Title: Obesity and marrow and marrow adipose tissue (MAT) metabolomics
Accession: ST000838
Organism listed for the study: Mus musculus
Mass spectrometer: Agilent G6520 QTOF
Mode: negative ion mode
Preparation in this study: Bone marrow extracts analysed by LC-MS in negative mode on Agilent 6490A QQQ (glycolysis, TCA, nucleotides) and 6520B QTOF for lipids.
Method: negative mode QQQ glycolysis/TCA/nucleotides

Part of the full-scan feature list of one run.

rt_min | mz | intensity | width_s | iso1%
4.37 | 316.807 | 4.3e3 | 75 | -
4.37 | 246.898 | 3.6e3 | 9 | -
4.37 | 262.070 | 3.2e3 | 15 | -
4.37 | 202.049 | 2.9e3 | 10 | -
4.37 | 180.926 | 2.9e3 | 10 | -
4.37 | 260.008 | 2.7e3 | 7 | -
4.37 | 296.844 | 2.6e3 | 13 | -
4.37 | 188.940 | 2.3e3 | 9 | -
4.37 | 356.799 | 2.1e3 | 11 | -
4.37 | 248.888 | 1.6e3 | 4 | -
4.37 | 346.847 | 1.6e3 | 5 | -
4.39 | 196.060 | 5.0e3 | 15 | -
4.39 | 200.889 | 3.8e3 | 13 | -
4.39 | 304.857 | 3.5e3 | 9 | -
4.39 | 314.810 | 3.5e3 | 71 | -
4.39 | 540.682 | 3.0e3 | 23 | -
4.39 | 240.881 | 2.9e3 | 11 | -
4.39 | 578.688 | 2.9e3 | 6 | -
4.39 | 298.841 | 2.8e3 | 11 | -
4.39 | 362.815 | 2.7e3 | 10 | -
4.39 | 414.759 | 2.6e3 | 20 | -
4.39 | 462.765 | 2.6e3 | 11 | -
4.39 | 364.812 | 2.6e3 | 12 | -
4.39 | 482.724 | 2.4e3 | 13 | -
4.39 | 270.945 | 2.4e3 | 4 | -
4.39 | 306.853 | 2.4e3 | 7 | -
4.39 | 474.715 | 2.2e3 | 41 | -
4.39 | 478.733 | 2.2e3 | 12 | -
4.39 | 286.891 | 1.9e3 | 6 | -
4.39 | 638.648 | 1.9e3 | 17 | -
4.39 | 183.963 | 1.8e3 | 19 | -
4.39 | 410.822 | 1.7e3 | 5 | -
4.39 | 534.679 | 1.7e3 | 7 | -
4.39 | 284.054 | 1.7e3 | 7 | -
4.40 | 238.885 | 4.6e3 | 11 | -
4.40 | 286.973 | 4.1e3 | 10 | -
4.40 | 586.691 | 3.6e3 | 14 | -
4.40 | 204.970 | 3.3e3 | 9 | -
4.40 | 520.722 | 2.9e3 | 30 | -
4.40 | 644.657 | 2.9e3 | 16 | -
